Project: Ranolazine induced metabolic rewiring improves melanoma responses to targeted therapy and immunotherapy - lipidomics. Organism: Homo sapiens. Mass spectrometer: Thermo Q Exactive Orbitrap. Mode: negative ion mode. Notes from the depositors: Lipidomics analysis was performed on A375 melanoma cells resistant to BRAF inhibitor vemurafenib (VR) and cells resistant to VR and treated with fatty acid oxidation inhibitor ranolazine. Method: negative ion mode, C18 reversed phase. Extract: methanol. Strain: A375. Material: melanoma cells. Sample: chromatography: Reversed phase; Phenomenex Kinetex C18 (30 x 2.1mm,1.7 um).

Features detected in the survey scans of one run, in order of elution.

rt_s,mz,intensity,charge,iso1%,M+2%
2,187.0092,8.0e3,-,-,-
3,237.1356,5.7e3,-,-,-
3,226.1447,6.9e3,-,-,-
3,238.1560,6.3e3,-,-,-
3,192.1025,5.6e3,-,-,-
4,266.1513,7.4e3,-,-,-
4,154.1057,5.1e3,-,-,-
4,128.0705,5.7e3,-,-,-
4,143.9904,5.5e3,-,-,-
5,133.0508,6.7e3,-,-,-
6,209.1544,6.6e3,-,-,-
6,305.1615,5.8e3,-,-,-
6,241.1558,5.7e3,-,-,-
7,301.9064,6.6e3,-,-,-
7,189.0300,6.4e3,-,-,-
7,244.8231,6.3e3,-,-,-
7,343.2128,5.5e3,-,-,-
7,191.1283,9.7e3,-,-,-
7,239.0672,6.7e3,-,-,-
7,140.0343,5.7e3,-,-,-
7,260.1407,5.5e3,-,-,-
7,256.2000,7.5e3,-,-,-
7,243.0876,6.6e3,-,-,-
7,343.1765,6.1e3,-,-,-
7,358.2237,5.9e3,-,-,-
7,210.1132,5.3e3,-,-,-
8,297.2801,7.6e3,-,-,-
8,241.1194,6.5e3,-,-,-
8,283.2809,5.1e3,-,-,-
8,165.0549,7.4e3,-,-,-
8,227.1400,6.3e3,-,-,-
8,246.1248,5.9e3,-,-,-
8,431.3012,5.5e3,-,-,-
9,270.1462,6.2e3,-,-,-
9,257.2123,6.1e3,-,-,-
9,225.0251,7.4e3,-,-,-
9,332.2080,5.9e3,-,-,-
9,137.0597,4.8e3,-,-,-
10,238.1561,6.5e3,-,-,-
17,203.0821,1.6e5,-,-,-
17,428.0685,1.5e5,-,-,-
19,358.8879,1.4e5,-,-,-
20,143.9903,1.3e5,-,-,-
22,505.9888,1.4e5,-,-,-
22,195.0381,1.3e5,-,-,-
22,141.0520,1.2e5,-,-,-
22,268.9422,9.4e4,-,-,-
22,284.9621,4.6e4,-,-,-
22,158.9381,9.2e4,-,-,-
22,565.0479,5.0e4,-,-,-
22,242.9650,4.5e4,-,-,-
22,337.2363,4.1e4,-,-,-
23,143.1066,8.9e4,-,-,-
23,354.0615,7.0e4,-,-,-
23,376.0434,2.8e4,-,-,-
23,140.9828,2.5e4,-,-,-
23,140.9690,2.5e4,-,-,-
24,162.8925,4.9e4,-,-,-
24,145.0970,3.9e4,-,-,-
24,156.8938,2.7e4,-,-,-
24,299.0063,5.7e4,-,-,-
24,336.8877,2.6e4,-,-,-
24,141.0062,2.3e4,-,-,-
24,141.0339,2.7e4,-,-,-
24,191.0190,1.9e4,-,-,-
25,159.8929,3.6e4,-,-,-
25,184.9850,3.1e4,-,-,-
25,448.0039,2.2e4,-,-,-
25,227.1011,1.9e4,-,-,-
25,283.0287,2.4e4,-,-,-
26,242.1761,2.6e4,-,-,-
26,390.2942,2.1e4,-,-,-
26,141.0108,7.0e4,-,-,-
26,142.0216,1.5e4,-,-,-
26,180.9228,1.3e4,-,-,-
26,243.0830,1.0e4,-,-,-
27,141.0337,1.5e4,-,-,-
27,171.0056,1.4e4,-,-,-
27,180.9761,1.1e4,-,-,-
27,267.1967,1.0e4,-,-,-
27,160.9345,3.4e4,-,-,-
27,168.0658,1.3e4,-,-,-
27,317.9767,1.1e4,-,-,-
27,398.9818,1.1e4,-,-,-
27,147.0188,9.0e3,-,-,-
27,365.2674,8.9e3,-,-,-
27,186.0377,8.6e3,-,-,-
28,317.1971,1.2e4,-,-,-
28,255.2463,1.1e4,-,-,-
30,141.0098,6.4e4,-,-,-
30,540.0541,2.3e4,-,-,-
30,194.9550,1.9e4,-,-,-
30,302.5339,1.5e4,-,-,-
30,211.9288,1.5e4,-,-,-
30,135.8936,6.8e4,-,-,-
30,180.8588,4.4e4,-,-,-
30,177.8592,3.0e4,-,-,-
30,174.8601,3.0e4,-,-,-
30,174.0399,2.5e4,-,-,-
30,132.8991,2.5e4,-,-,-
30,137.8907,2.4e4,-,-,-
30,607.0778,1.9e4,-,-,-
30,182.8608,1.8e4,-,-,-
30,196.8540,1.7e4,-,-,-
30,179.8595,1.6e4,-,-,-
30,176.9802,1.6e4,-,-,-
30,150.8886,1.5e4,-,-,-
30,176.8582,1.5e4,-,-,-
30,182.8560,1.5e4,-,-,-
30,613.1401,1.5e4,-,-,-
30,410.7418,1.2e4,-,-,-
30,255.2218,1.1e4,-,-,-
30,197.0426,1.0e4,-,-,-
30,308.0814,1.0e4,-,-,-
30,309.2060,7.6e3,-,-,-
31,192.9580,5.0e4,-,-,-
31,239.0672,1.0e4,-,-,-
32,268.9834,1.1e4,-,-,-
32,164.0205,1.1e4,-,-,-
32,168.0019,9.8e4,-,-,-
32,189.0387,1.9e4,-,-,-
32,180.9227,1.7e4,-,-,-
32,140.9828,1.1e4,-,-,-
32,314.1977,8.5e3,-,-,-
33,313.1663,7.9e3,-,-,-
33,251.1290,6.3e3,-,-,-
33,255.2470,1.2e4,-,-,-
33,331.0003,7.7e3,-,-,-
33,257.1507,6.6e3,-,-,-
34,143.0703,1.1e5,-,-,-
34,182.9207,1.3e4,-,-,-
34,410.9875,7.3e3,-,-,-
34,196.0975,7.1e3,-,-,-
34,194.9371,6.8e3,-,-,-
34,203.9042,6.9e3,-,-,-
34,189.0300,6.5e3,-,-,-
34,195.0658,5.8e3,-,-,-
34,417.3225,7.7e4,1,25,-
34,174.0012,8.6e3,-,-,-
34,180.1023,7.6e3,-,-,-
34,278.8587,5.8e3,-,-,-
35,207.1023,5.6e3,-,-,-
35,182.9496,1.9e4,-,-,-
35,179.8595,7.4e3,-,-,-
35,248.9734,6.8e3,-,-,-
36,317.9768,8.3e3,-,-,-
36,169.0610,8.2e3,-,-,-
37,303.1453,7.0e3,-,-,-
37,178.0615,6.8e3,-,-,-
37,177.0550,5.9e3,-,-,-
37,174.9462,9.3e3,-,-,-
37,127.0752,7.7e3,-,-,-
37,250.1198,6.8e3,-,-,-
38,212.9102,7.1e3,-,-,-
38,191.1282,1.8e4,-,-,-
38,188.0922,6.8e3,-,-,-
38,185.0925,8.5e3,-,-,-
38,247.1194,8.3e3,-,-,-
38,432.9485,8.1e3,-,-,-
38,387.2027,7.5e3,-,-,-
38,179.0931,6.7e3,-,-,-
38,142.0862,6.1e3,-,-,-
39,134.8935,1.4e5,-,-,-
39,329.2337,9.1e3,-,-,-
39,136.0393,8.5e3,-,-,-
39,161.0348,8.4e3,-,-,-
39,289.1296,7.7e3,-,-,-
39,235.1196,7.1e3,-,-,-
39,262.1562,6.4e3,-,-,-
39,213.9079,5.7e3,-,-,-
39,198.0767,5.2e3,-,-,-
39,386.9427,7.8e3,-,-,-
39,271.1555,6.9e3,-,-,-
40,441.1666,1.6e4,-,-,-
40,211.1447,1.4e4,-,-,-
40,152.0819,8.0e3,-,-,-
40,199.1083,7.9e3,-,-,-
40,152.0343,7.1e3,-,-,-
40,231.9783,6.7e3,-,-,-
40,193.0976,1.5e4,-,-,-
40,301.1295,1.1e4,-,-,-
40,167.1069,8.2e3,-,-,-
40,239.0922,8.1e3,-,-,-
40,251.0599,8.0e3,-,-,-
40,147.0189,7.9e3,-,-,-
40,342.2290,7.0e3,-,-,-
40,143.1066,9.6e4,-,-,-
40,197.0815,1.1e4,-,-,-
40,216.9969,1.0e4,-,-,-
40,424.8985,9.6e3,-,-,-
40,236.9481,9.4e3,-,-,-
40,168.0770,9.2e3,-,-,-
40,250.1560,8.3e3,-,-,-
40,138.0661,7.6e3,-,-,-
41,418.1353,2.4e4,-,-,-
41,210.1243,1.1e4,-,-,-
41,417.2346,1.1e4,-,-,-
41,232.0614,8.6e3,-,-,-
41,331.1764,7.4e3,-,-,-
41,131.0603,7.3e3,-,-,-
41,278.8583,7.2e3,-,-,-
41,165.1024,1.2e4,-,-,-
41,137.0233,1.2e4,-,-,-
41,593.1226,1.1e4,-,-,-
41,328.9847,9.1e3,-,-,-
41,193.0864,8.6e3,-,-,-
41,146.0812,8.4e3,-,-,-
41,226.1447,7.1e3,-,-,-
41,491.1932,4.2e4,1,24,-
41,169.0974,2.5e4,-,-,-
41,345.8698,1.1e4,-,-,-
41,177.1025,1.1e4,-,-,-
41,206.9056,8.8e3,-,-,-
41,311.2957,7.9e3,-,-,-
41,178.9593,6.0e3,-,-,-
42,293.1760,1.2e4,-,-,-
42,320.9135,9.0e3,-,-,-
42,283.1189,9.2e3,-,-,-
42,254.9589,9.0e3,-,-,-
42,161.0347,7.7e3,-,-,-
42,164.9561,7.7e3,-,-,-
43,417.2492,2.3e4,-,-,-
43,336.8879,1.6e4,-,-,-
43,367.9355,1.1e4,-,-,-
43,229.1806,9.0e3,-,-,-
43,221.0816,8.9e3,-,-,-
43,417.1017,1.4e4,-,-,-
43,174.0664,1.1e4,-,-,-
43,131.0352,9.1e3,-,-,-
43,343.2120,8.1e3,-,-,-
43,303.1450,5.5e3,-,-,-
43,154.0499,1.3e4,-,-,-
43,269.1033,1.2e4,-,-,-
43,358.8696,1.2e4,-,-,-
43,180.1021,7.5e3,-,-,-
44,158.0894,1.7e4,-,-,-
44,171.1130,9.7e3,-,-,-
44,287.9942,9.4e3,-,-,-
44,235.1198,9.3e3,-,-,-
44,162.9389,7.7e3,-,-,-
44,285.9324,2.1e4,-,-,-
44,182.0928,1.3e4,-,-,-
44,318.8772,1.0e4,-,-,-
44,171.0767,9.0e3,-,-,-
44,385.1870,6.0e3,-,-,-
44,130.0399,2.4e4,-,-,-
44,163.0755,1.1e4,-,-,-
44,313.1664,1.0e4,-,-,-
44,456.8469,1.0e4,-,-,-
44,127.0500,1.0e4,-,-,-
44,389.1824,9.3e3,-,-,-
44,261.1350,9.3e3,-,-,-
44,151.0754,8.7e3,-,-,-
44,256.1999,8.3e3,-,-,-
45,149.0709,4.9e4,-,-,-
45,183.1131,3.7e4,-,-,-
45,163.0867,2.9e4,-,-,-
45,181.0975,2.5e4,-,-,-
45,139.0865,1.9e4,-,-,-
45,152.0706,1.6e4,-,-,-
45,192.0772,1.2e4,-,-,-
45,128.0704,1.1e4,-,-,-
45,190.9853,1.1e4,-,-,-
45,221.0666,9.5e3,-,-,-
45,136.0756,9.4e3,-,-,-
45,248.9732,9.3e3,-,-,-
45,401.1451,8.3e3,-,-,-
45,200.1366,8.3e3,-,-,-
45,239.1399,8.3e3,-,-,-
45,153.1023,4.8e4,-,-,-
45,439.1363,2.5e4,-,-,-
45,144.0655,2.4e4,-,-,-
45,204.9035,2.0e4,-,-,-
45,192.1136,1.6e4,-,-,-
45,255.1351,1.6e4,-,-,-
45,222.1245,1.5e4,-,-,-
45,455.0652,1.4e4,-,-,-
45,235.1337,1.4e4,-,-,-
45,232.0613,1.3e4,-,-,-
45,203.9041,1.1e4,-,-,-
45,285.1711,9.7e3,-,-,-
45,161.0446,8.0e3,-,-,-
45,424.8981,7.8e3,-,-,-
45,213.1240,7.4e3,-,-,-
45,193.0863,7.0e3,-,-,-
46,145.0494,2.1e4,-,-,-
46,158.8921,2.0e4,-,-,-
46,132.9222,1.5e4,-,-,-
46,127.0388,1.3e4,-,-,-
46,174.9332,1.2e4,-,-,-
46,169.0610,1.0e4,-,-,-
46,257.1506,1.0e4,-,-,-
46,271.1554,9.6e3,-,-,-
46,307.0802,9.3e3,-,-,-
46,203.0291,7.0e3,-,-,-
46,456.1156,2.5e4,-,-,-
46,347.0403,1.4e4,-,-,-
46,246.9811,1.2e4,-,-,-
46,134.8957,1.1e4,-,-,-
46,299.0265,1.0e4,-,-,-
46,182.8560,9.5e3,-,-,-
46,234.9816,8.2e3,-,-,-
46,458.0625,8.0e4,-,-,-
46,400.1413,4.2e4,-,-,-
46,482.0605,2.1e4,-,-,-
46,141.0910,1.8e4,-,-,-
46,252.0957,1.3e4,-,-,-
46,159.9778,1.3e4,-,-,-
46,716.2783,1.2e4,-,-,-
46,183.0040,9.5e3,-,-,-
46,249.1354,7.8e3,-,-,-
47,143.1066,1.0e5,-,-,-
47,218.0060,6.7e4,1,21,-
47,416.9150,1.9e4,-,-,-
47,417.3909,1.8e4,-,-,-
47,205.1088,1.7e4,-,-,-
47,194.0929,1.7e4,-,-,-
47,202.0980,1.5e4,-,-,-
47,172.0971,1.5e4,-,-,-
47,225.1241,1.5e4,-,-,-
47,185.0923,1.5e4,-,-,-
47,418.0455,1.5e4,-,-,-
47,146.0713,1.4e4,-,-,-
47,212.9101,1.2e4,-,-,-
47,196.1085,1.2e4,-,-,-
47,243.1964,1.1e4,-,-,-
47,283.1554,1.0e4,-,-,-
47,723.2626,1.0e4,-,-,-
47,142.0862,8.5e3,-,-,-
47,263.1511,8.1e3,-,-,-
47,194.0816,7.9e3,-,-,-
47,175.0868,7.6e3,-,-,-
47,142.0498,1.5e4,-,-,-
47,421.8652,1.4e4,-,-,-
47,431.2298,1.1e4,-,-,-
47,144.0556,1.0e4,-,-,-
47,225.0248,9.6e3,-,-,-
47,431.2997,9.2e3,-,-,-
47,241.2235,8.1e3,-,-,-
47,331.1758,7.2e3,-,-,-
48,420.1298,9.5e4,1,32,-
48,455.1114,9.2e4,-,-,-
48,137.0709,4.8e4,-,-,-
48,158.0813,1.7e4,-,-,-
48,162.0663,1.7e4,-,-,-
48,197.1290,1.3e4,-,-,-
48,275.0175,1.3e4,-,-,-
48,189.0772,1.1e4,-,-,-
48,329.2337,1.0e4,-,-,-
48,357.1549,1.0e4,-,-,-
48,228.1238,9.6e3,-,-,-
48,194.9052,1.1e5,-,-,-
48,483.0565,7.6e4,-,-,-
48,251.0924,6.0e4,-,-,-
48,150.0662,5.1e4,-,-,-
48,390.1317,2.7e4,-,-,-
48,151.0503,2.2e4,-,-,-
48,209.1290,2.0e4,-,-,-
48,137.8907,1.9e4,-,-,-
48,135.0552,1.6e4,-,-,-
48,220.1088,1.4e4,-,-,-
48,230.9770,1.4e4,-,-,-
48,313.1296,1.2e4,-,-,-
48,136.0504,1.1e4,-,-,-
48,236.1040,1.1e4,-,-,-
48,157.0608,1.1e4,-,-,-
48,200.9030,9.4e3,-,-,-
48,125.0708,3.1e4,-,-,-
48,715.2759,2.2e4,-,-,-
48,154.0863,2.2e4,-,-,-
48,206.0930,1.4e4,-,-,-
48,186.1129,1.4e4,-,-,-
48,168.1021,1.4e4,-,-,-
48,144.0736,1.3e4,-,-,-
48,198.9049,1.3e4,-,-,-
48,373.1300,1.3e4,-,-,-
48,343.1757,1.1e4,-,-,-
48,475.0712,1.1e4,-,-,-
48,154.0975,1.0e4,-,-,-
48,166.0500,7.6e3,-,-,-
49,178.0978,7.2e4,-,-,-
49,417.1178,6.1e4,-,-,-
49,164.0820,4.6e4,-,-,-
49,140.0706,4.0e4,-,-,-
49,190.0978,3.2e4,-,-,-
49,151.0866,3.1e4,-,-,-
49,176.0821,3.0e4,-,-,-
49,417.2438,3.0e4,-,-,-
49,211.1084,2.5e4,-,-,-
49,138.0549,2.3e4,-,-,-
49,236.1403,2.2e4,-,-,-
49,204.1137,2.1e4,-,-,-
49,170.1178,2.0e4,-,-,-
49,269.1509,1.9e4,-,-,-
49,207.1134,1.9e4,-,-,-
49,179.0818,1.7e4,-,-,-
49,248.1404,1.5e4,-,-,-
49,134.0348,1.5e4,-,-,-
49,234.1246,1.4e4,-,-,-
49,183.0767,1.4e4,-,-,-
